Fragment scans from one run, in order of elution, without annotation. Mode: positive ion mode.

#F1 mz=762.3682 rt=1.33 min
568.338 100
762.362 11
184.072 11
550.323 6
566.529 4
104.106 2
659.246 2
542.311 2

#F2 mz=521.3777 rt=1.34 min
184.074 100
503.330 37
185.077 25
104.109 22
125.001 7
519.697 5
105.112 5
86.099 5
338.277 3
258.110 3
166.063 3

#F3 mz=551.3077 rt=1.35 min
551.309 100
526.324 19
521.773 10
104.108 9
343.214 7
502.335 6
455.186 6
492.289 5
240.097 5
479.181 4
319.194 3
162.946 3
479.210 3
86.099 3
343.188 3
455.216 2
337.283 2
502.316 2
502.259 1

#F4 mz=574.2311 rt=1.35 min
574.234 100
368.063 30
176.011 15
204.040 9
135.022 7
274.087 4
323.177 3
353.189 3
147.022 3
184.075 3
147.083 3
83.052 2
322.104 2
222.058 2
544.216 1
228.033 1
211.052 1
322.016 1
150.032 1
228.043 1
368.112 1
159.038 1

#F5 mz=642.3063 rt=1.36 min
642.304 100
582.284 41
526.265 20
343.196 18
523.207 6
104.107 4
582.249 4
526.326 2
479.187 2
467.185 1
463.190 1
104.122 1

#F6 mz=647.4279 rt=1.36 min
104.108 100
629.266 58
217.019 50
503.329 30
319.184 24
319.207 18
586.204 16
104.120 13
343.200 12

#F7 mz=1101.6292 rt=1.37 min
1101.627 100
582.300 13
558.296 12
542.315 6
1085.642 4
566.320 4
523.229 2
1085.666 2
542.349 2
998.429 1
566.345 1
544.333 1
104.108 1
566.332 1
507.250 1
520.342 1
543.329 1
499.220 1
483.270 1

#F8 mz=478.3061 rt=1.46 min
337.273 100
460.278 33
417.246 7
460.311 5
476.800 3
450.199 3
450.223 3
163.147 3
319.260 3
173.022 3
263.239 2
306.280 2
62.064 2
460.189 2
198.053 2

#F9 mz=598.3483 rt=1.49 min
598.345 100
184.072 53
537.192 13
542.157 8
195.042 7
539.264 5
538.324 5
435.179 3
125.000 3
314.274 3
482.253 2
104.108 2
580.336 1
117.009 1
464.182 1
435.195 1

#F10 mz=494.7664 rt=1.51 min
476.380 100
476.390 60
184.069 12

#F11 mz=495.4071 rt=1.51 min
184.074 100
267.164 86
477.395 84
441.373 40
495.404 38
217.014 28
495.413 26
477.407 25
454.158 25
301.295 20
460.349 16
431.392 16
279.231 13
267.153 13
383.171 8
301.145 7
59.062 6
195.033 5
121.100 4

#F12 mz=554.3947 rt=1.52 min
496.338 100
184.074 53
554.393 13

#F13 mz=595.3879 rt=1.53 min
401.194 100
535.289 39
317.178 22
479.260 20
432.193 16
551.325 16
476.219 14
401.351 14
104.109 12
184.074 11
431.181 10
420.192 9
576.966 7
419.184 7
162.947 7
457.355 6
593.410 6
535.186 4
534.294 4
534.282 4
475.219 3
236.987 3

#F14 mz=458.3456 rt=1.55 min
441.322 100
458.352 68
315.180 51
247.204 12
165.090 12
315.201 11
121.064 9
291.234 7
441.353 6
177.122 4
440.284 4
271.159 3
133.087 3

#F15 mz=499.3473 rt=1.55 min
499.348 100
184.073 13
186.078 12
185.075 11
481.336 10
187.079 5
104.111 4
316.278 2
105.112 2
125.001 2
86.102 1
315.273 1

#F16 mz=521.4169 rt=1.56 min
184.074 100
391.362 73
462.254 68
461.236 55
461.275 55
185.078 53
461.193 48
503.335 47
104.106 46
316.291 46
457.398 34
503.419 32
459.282 28
86.102 24
519.684 22
503.400 22
205.160 18
195.038 18
125.001 16
232.980 15
245.224 13
327.266 12

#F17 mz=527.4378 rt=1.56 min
510.316 100
184.077 48
104.110 32
495.344 29
468.274 19
510.341 14
425.146 13
59.064 11
426.158 10
510.420 8
497.767 8
312.121 8
86.100 6
492.302 6
222.085 4
125.000 3
59.083 3

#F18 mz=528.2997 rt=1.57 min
528.307 100
387.289 56
510.292 13
487.028 6
427.008 6
511.323 4
184.070 3
203.012 3
162.947 1

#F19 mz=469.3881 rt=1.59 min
433.367 100
469.389 95
415.362 83
291.231 28
451.382 17
263.236 15
349.346 13
415.341 13
397.336 12
199.165 10
405.371 10
193.155 8
433.403 8
309.247 7
433.117 7
177.167 6
391.360 6
173.135 6
389.338 6
149.130 6
189.171 5
147.120 5

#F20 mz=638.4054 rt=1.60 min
638.403 100
184.075 40
534.283 32
541.321 6
104.106 2

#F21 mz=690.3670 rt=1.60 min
496.340 100
690.370 11
184.074 10
478.328 6
104.108 2

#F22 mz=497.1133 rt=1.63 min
184.074 100
478.331 40
479.333 22
104.108 21
125.001 9
185.077 8
313.275 7
86.098 6
166.062 2
258.109 2
494.769 2

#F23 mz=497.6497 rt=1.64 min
184.074 100
479.333 50
185.077 36
104.109 26
125.000 9
105.112 8
314.276 8
495.770 7
86.099 5
166.063 3
420.259 3
258.111 3
313.273 2

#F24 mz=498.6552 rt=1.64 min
184.073 100
480.335 56
185.076 49
186.077 36
104.108 28
105.111 11
125.000 9
86.098 6
496.773 6
315.280 5
106.113 3
421.261 3
166.063 3
87.102 2
313.274 2

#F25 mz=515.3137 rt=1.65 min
515.313 100
104.108 16
478.329 15
485.774 8
313.274 5
431.188 5
162.947 4
478.257 3
419.186 3
240.100 2
86.098 2
476.772 2
184.073 2
419.254 2
475.210 1
316.951 1
286.939 1
192.956 1
260.922 1
295.194 1
513.679 1
181.026 1

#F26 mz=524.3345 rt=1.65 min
184.073 100
185.075 17
186.077 8
506.356 5
421.226 4
125.000 4
86.099 4
478.340 3
465.259 3

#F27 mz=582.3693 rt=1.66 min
582.373 100
184.073 58
524.339 17
565.200 15
482.737 10
372.239 10
534.289 8
478.331 7
104.108 7
564.252 6
86.100 6
524.367 4
236.987 4
388.227 4
522.311 2
186.075 2
185.083 2
253.999 2
87.099 2
522.174 1
496.340 1
195.038 1

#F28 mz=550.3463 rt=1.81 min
550.351 100
184.073 75
435.168 15
59.063 12
491.235 9
229.001 6
491.260 6
183.043 3
186.096 3
124.999 2
86.101 2

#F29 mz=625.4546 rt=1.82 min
625.457 100
104.108 18
184.074 9
237.080 6
528.319 3
185.085 2
86.097 1

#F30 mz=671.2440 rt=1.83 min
195.035 100
671.244 43
116.970 13
555.120 3

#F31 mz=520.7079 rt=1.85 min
184.072 100
502.401 65
484.383 48
461.252 30
104.108 19
457.206 14
502.312 11
370.284 9
375.354 6
85.026 4
136.135 4
503.308 4
502.329 4
125.000 4
162.964 2

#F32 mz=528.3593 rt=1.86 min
528.364 100
469.289 49
339.293 7
487.309 5
104.109 5
425.269 5
334.173 5
161.021 4
427.017 3
472.187 3
468.157 3
345.294 2
443.316 2
487.206 2
468.304 2
457.207 2
487.164 1
426.998 1

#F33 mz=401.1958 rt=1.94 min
401.194 100
319.196 61
341.100 11
289.072 6
337.210 3
149.024 1

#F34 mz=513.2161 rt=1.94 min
457.151 100
513.218 57
232.982 10
319.193 10
250.993 3
494.348 3

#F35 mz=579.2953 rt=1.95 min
579.291 100
391.012 17
339.257 10
59.071 9
519.223 8
195.039 8
355.223 7
59.063 6
355.206 5
297.029 5

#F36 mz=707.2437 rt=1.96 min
457.152 100
707.247 81
513.213 48
427.010 44
217.017 9
324.908 7
704.995 4
445.014 3
232.984 2

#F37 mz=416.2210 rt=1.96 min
384.191 100
116.070 79
129.069 27
129.099 9
306.150 7

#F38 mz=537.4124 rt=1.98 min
477.183 100
537.411 100
436.177 21
519.396 16
502.401 13
339.246 8
415.196 8
492.353 7
435.169 6
195.039 5
379.105 4
184.073 3

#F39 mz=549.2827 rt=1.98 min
59.063 100
490.243 54
184.074 32
435.165 30
104.110 20
531.367 14
490.272 14
448.293 8
162.945 7
229.002 6
489.244 6
105.118 5

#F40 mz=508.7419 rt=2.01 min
104.109 100
491.373 39
184.070 38

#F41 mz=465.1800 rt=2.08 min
465.180 100
259.014 56
213.052 36
195.041 14
409.118 7
147.021 7
117.010 5
113.001 5
447.172 3
83.051 3
165.031 3
283.049 2
225.060 2
229.004 1
223.058 1

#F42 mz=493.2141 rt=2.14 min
433.154 100
377.090 39
321.031 23
279.115 13
335.175 13
223.051 11
271.209 7
244.997 6
215.144 6
335.190 6
147.114 3
159.081 3
213.164 3
451.167 3

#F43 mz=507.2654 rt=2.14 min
490.220 100
378.094 63
434.156 40
377.091 36
321.029 25
322.034 18
433.151 10
147.019 8
148.024 3
195.040 2

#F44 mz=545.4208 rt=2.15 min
545.416 100
485.299 15
527.371 5
245.009 4
527.415 4
195.038 3
405.288 3
486.267 3
485.285 3
261.111 3
232.987 2
59.065 2

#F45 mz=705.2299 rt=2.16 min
705.226 100
511.200 85
217.017 44
455.136 20

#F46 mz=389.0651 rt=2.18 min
195.036 100
116.969 34
371.055 17
134.979 4
389.065 4
152.989 2

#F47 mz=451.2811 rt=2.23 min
59.063 100
451.288 60
257.070 49
295.201 38
410.187 35
433.362 34
391.290 26
195.035 24
215.002 19
390.965 17
391.209 9
390.990 9
279.199 7
259.065 7
116.970 5

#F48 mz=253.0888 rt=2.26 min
195.036 100
116.969 75
59.064 44
253.089 11
134.979 7
152.988 4
114.952 3
88.938 3

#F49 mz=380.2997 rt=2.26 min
279.216 100
339.276 20
297.229 19
222.158 13
320.238 11
298.192 9
150.028 9
280.220 6
277.198 6
238.139 6
298.210 5
288.245 5
114.139 4
149.030 3
149.022 3
279.027 2
149.046 2

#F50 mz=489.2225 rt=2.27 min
489.226 100
232.984 44
377.088 17
294.993 14
148.888 7
148.896 4
146.872 4
429.138 4
429.015 4
295.193 3
147.020 3
250.998 1

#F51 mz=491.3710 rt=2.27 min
491.373 100
433.263 40
195.033 23
235.078 20
232.980 10
431.357 9
116.969 8
473.240 8
455.312 8
433.026 7
211.132 7
430.989 6
431.130 6
239.159 6
235.089 5
233.985 5
195.056 5
267.153 4
473.357 4
177.025 2
134.977 2
81.072 2

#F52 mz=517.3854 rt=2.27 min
517.386 100
457.176 13
239.162 9
301.216 9
397.197 8
457.251 7
499.372 7
238.997 6
476.265 6
296.194 4
476.317 3
464.344 3
458.265 2

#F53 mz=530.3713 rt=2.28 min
489.223 100
232.982 31
530.372 22
471.300 7
507.235 6
250.993 4
387.125 4
148.893 3

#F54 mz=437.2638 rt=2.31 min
295.194 100
377.199 61
336.212 25
355.220 4
195.038 3

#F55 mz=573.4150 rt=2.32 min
573.411 100
453.183 31
195.036 24
513.209 21
513.325 12
555.437 8
537.443 8
487.279 3
462.077 3
116.968 2

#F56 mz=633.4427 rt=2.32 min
633.434 100
573.419 69
592.417 10
555.137 8
615.426 7
299.141 4
573.169 3
560.151 3
489.282 3
195.031 2
616.183 2
571.177 2

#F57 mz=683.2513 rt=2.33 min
427.011 100
683.248 84
324.905 12
445.028 7
232.981 5
294.994 5
184.072 5
503.313 4
554.832 4
647.296 3
489.361 3
104.107 3
366.952 3
195.039 2
623.349 2
620.302 2
554.340 2

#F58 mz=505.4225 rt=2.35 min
505.418 100
195.036 39
291.166 24
59.064 4

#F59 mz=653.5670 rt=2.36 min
59.066 100
593.202 94
185.070 62
186.082 53
184.072 52
459.333 47
104.110 28
459.357 24
195.040 23
186.075 15
508.337 12
104.106 11

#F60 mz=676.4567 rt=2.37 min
676.450 100
616.175 32
184.073 22
557.160 3
618.174 2
618.216 1
125.003 1
185.080 1
482.141 1

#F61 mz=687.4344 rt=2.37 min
687.440 100
670.339 25
184.072 14
432.089 9
547.365 6
506.372 4
184.087 3
195.036 3
185.070 3

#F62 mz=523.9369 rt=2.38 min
184.074 100
506.359 83
341.306 14
125.000 4
506.405 4
447.281 3

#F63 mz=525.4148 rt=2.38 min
184.074 100
507.364 46
185.077 29
104.109 23
125.001 7
105.112 6
342.312 6
523.711 5
86.099 5
448.291 3
166.064 3
258.110 2

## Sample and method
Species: Homo sapiens
Study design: Plasma from obese breast cancer survivors in a clinical weight loss study (low carbohydrate or low fat diet) was profiled by LC-MS, alongside rat plasma and mammary fat pad tissue from a parallel weight loss model.
Material: plasma
Method: QTOF positive mode
Data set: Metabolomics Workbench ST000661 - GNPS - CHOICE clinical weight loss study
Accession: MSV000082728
